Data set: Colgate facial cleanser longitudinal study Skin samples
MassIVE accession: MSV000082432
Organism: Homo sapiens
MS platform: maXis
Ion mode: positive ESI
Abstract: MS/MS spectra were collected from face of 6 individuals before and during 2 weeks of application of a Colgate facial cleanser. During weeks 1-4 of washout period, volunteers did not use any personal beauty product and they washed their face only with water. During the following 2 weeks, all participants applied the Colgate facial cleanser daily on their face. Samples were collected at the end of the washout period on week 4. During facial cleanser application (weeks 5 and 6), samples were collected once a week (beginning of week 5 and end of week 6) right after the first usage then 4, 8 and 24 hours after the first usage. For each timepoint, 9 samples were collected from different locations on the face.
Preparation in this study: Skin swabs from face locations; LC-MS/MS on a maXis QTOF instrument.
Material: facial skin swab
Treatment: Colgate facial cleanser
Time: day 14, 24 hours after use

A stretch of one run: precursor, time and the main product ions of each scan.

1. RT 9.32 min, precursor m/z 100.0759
Mass	relative abundance
100.076	100.0
100.114	22.5

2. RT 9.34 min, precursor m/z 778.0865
Mass	relative abundance
165.163	5.5
227.204	6.7
233.174	5.1
297.934	7.0
317.936	5.5
429.958	6.5
541.965	9.4
561.970	13.2
693.995	100.0
694.996	19.2
696.000	5.4
736.037	48.5
737.038	5.7
778.081	66.5

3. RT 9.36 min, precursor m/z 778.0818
Mass	relative abundance
245.935	5.4
297.933	14.5
317.933	8.7
357.948	7.0
429.949	9.7
470.939	5.7
541.955	5.5
541.985	5.4
561.958	16.1
693.989	100.0
695.001	15.6
736.037	38.5
737.038	7.4
778.088	47.2

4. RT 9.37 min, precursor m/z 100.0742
Mass	relative abundance
99.052	36.7
100.075	100.0

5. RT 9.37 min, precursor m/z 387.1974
Mass	relative abundance
95.084	10.7
125.131	15.0
174.994	16.8
199.149	14.8
283.153	7.9
299.060	10.1
309.131	6.1
338.332	11.8
340.354	13.0
341.202	20.5
385.223	9.3
385.258	5.3
385.344	7.9
387.196	100.0

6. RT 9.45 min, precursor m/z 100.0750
Mass	relative abundance
100.075	100.0
100.120	11.7
100.242	4.3

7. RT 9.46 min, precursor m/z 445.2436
Mass	relative abundance
81.068	33.0
91.053	20.6
116.079	22.7
133.108	22.3
149.130	31.8
181.123	29.2
211.138	20.6
239.235	18.9
279.126	24.0
359.028	21.5
373.162	26.6
399.260	24.9
429.319	20.6
443.331	100.0

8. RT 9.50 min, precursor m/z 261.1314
Mass	relative abundance
177.170	21.4
200.198	21.9
212.135	15.4
261.132	100.0

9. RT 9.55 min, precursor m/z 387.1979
Mass	relative abundance
115.880	29.9
118.084	14.5
127.072	13.2
209.151	13.9
260.213	17.7
291.199	12.8
295.187	18.1
327.077	10.9
331.015	14.5
341.176	13.9
369.270	13.4
385.260	12.4
385.301	17.7
387.197	100.0

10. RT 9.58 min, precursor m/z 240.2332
Mass	relative abundance
83.086	16.6
153.077	21.6
165.084	10.0
197.152	8.1
200.198	10.6
224.118	13.7
240.234	100.0

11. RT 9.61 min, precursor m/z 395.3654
Mass	relative abundance
101.096	76.5
109.068	58.8
134.106	89.7
145.105	100.0
160.119	67.7
197.157	64.7
207.213	94.2
213.169	94.2
281.234	72.1
289.298	70.6
317.123	64.7
337.168	73.5
378.264	73.5
393.232	75.0

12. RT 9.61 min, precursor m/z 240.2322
Mass	relative abundance
119.086	14.1
123.115	18.6
166.133	12.0
200.196	13.8
204.113	14.1
205.195	13.6
221.159	9.3
222.827	10.6
240.234	100.0

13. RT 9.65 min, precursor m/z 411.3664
Mass	relative abundance
98.102	10.4
163.117	16.4
181.082	11.5
186.186	5.0
219.220	10.6
259.236	13.0
271.197	12.3
275.273	9.1
285.307	7.5
375.245	8.4
411.363	100.0

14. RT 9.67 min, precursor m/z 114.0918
Mass	relative abundance
86.060	10.7
114.091	100.0

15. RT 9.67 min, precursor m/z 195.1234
Mass	relative abundance
194.128	54.4
195.098	29.5
195.119	100.0

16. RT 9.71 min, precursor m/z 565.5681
Mass	relative abundance
119.093	10.3
227.206	11.3
281.293	28.1
282.282	100.0
284.279	10.1
299.306	29.1
309.331	16.2
310.309	67.0
311.315	10.5
327.338	18.1
402.078	9.7
529.533	10.5
563.319	13.4
565.572	86.3

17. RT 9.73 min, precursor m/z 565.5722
Mass	relative abundance
115.112	11.7
278.278	11.6
281.298	28.4
282.280	42.8
283.287	19.6
299.306	17.7
300.317	10.4
309.327	18.1
310.312	100.0
311.321	23.2
327.340	41.5
345.277	9.8
563.501	10.3
565.572	55.1

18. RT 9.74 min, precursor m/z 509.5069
Mass	relative abundance
82.989	38.0
179.013	30.4
179.175	25.6
225.237	36.0
226.213	66.4
244.230	32.0
254.248	98.0
255.254	22.0
271.272	20.8
281.290	85.6
282.279	100.0
284.279	24.4
453.785	23.6
507.435	21.6

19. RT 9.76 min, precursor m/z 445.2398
Mass	relative abundance
169.089	16.0
181.116	19.2
183.206	18.3
199.148	16.0
205.120	18.9
223.061	15.4
265.189	16.6
359.033	19.8
371.229	14.5
399.236	22.5
400.242	17.2
429.301	14.5
443.336	15.1
445.246	100.0

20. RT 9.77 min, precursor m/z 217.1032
Mass	relative abundance
133.934	12.2
159.968	18.5
160.853	5.0
174.954	9.4
217.103	100.0

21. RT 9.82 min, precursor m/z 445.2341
Mass	relative abundance
97.062	59.8
127.145	83.9
141.102	58.6
141.162	67.8
177.126	58.6
221.103	60.9
235.148	100.0
241.106	60.9
285.009	54.0
299.141	49.4
321.302	65.5
363.170	75.8
442.310	57.4
443.302	50.6

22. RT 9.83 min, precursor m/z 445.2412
Mass	relative abundance
125.096	29.0
151.118	26.6
205.123	14.3
214.104	15.7
261.183	22.7
386.091	25.9
443.220	10.1
443.264	15.4
443.337	25.5
445.235	100.0

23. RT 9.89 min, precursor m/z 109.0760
Mass	relative abundance
98.954	58.6
109.077	100.0

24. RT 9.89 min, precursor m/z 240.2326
Mass	relative abundance
113.058	16.8
200.102	19.4
240.236	100.0

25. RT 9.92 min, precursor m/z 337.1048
Mass	relative abundance
100.938	2.6
119.089	7.2
163.148	11.9
203.019	3.7
233.899	7.5
249.264	10.3
275.125	6.5
294.141	9.9
299.130	4.6
317.287	6.6
321.328	2.9
335.184	11.1
335.238	7.5
337.104	100.0

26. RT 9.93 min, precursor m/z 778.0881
Mass	relative abundance
216.927	12.8
218.920	11.6
226.951	100.0
341.202	10.9
362.920	12.2
430.912	14.9
578.844	11.7
693.987	31.1
736.042	34.4
737.051	19.9
774.491	10.9
775.558	22.5
776.542	10.9
778.089	36.4

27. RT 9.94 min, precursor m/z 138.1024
Mass	relative abundance
137.063	7.8
137.106	20.4
138.101	100.0

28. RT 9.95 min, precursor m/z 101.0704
Mass	relative abundance
91.208	3.8
101.070	100.0

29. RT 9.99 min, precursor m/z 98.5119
Mass	relative abundance
77.999	19.2
78.996	6.1
87.002	100.0
88.001	7.5
90.947	24.5
92.946	5.9
96.006	13.1
97.008	33.2

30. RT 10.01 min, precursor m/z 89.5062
Mass	relative abundance
78.000	7.6
81.940	7.3
87.005	100.0
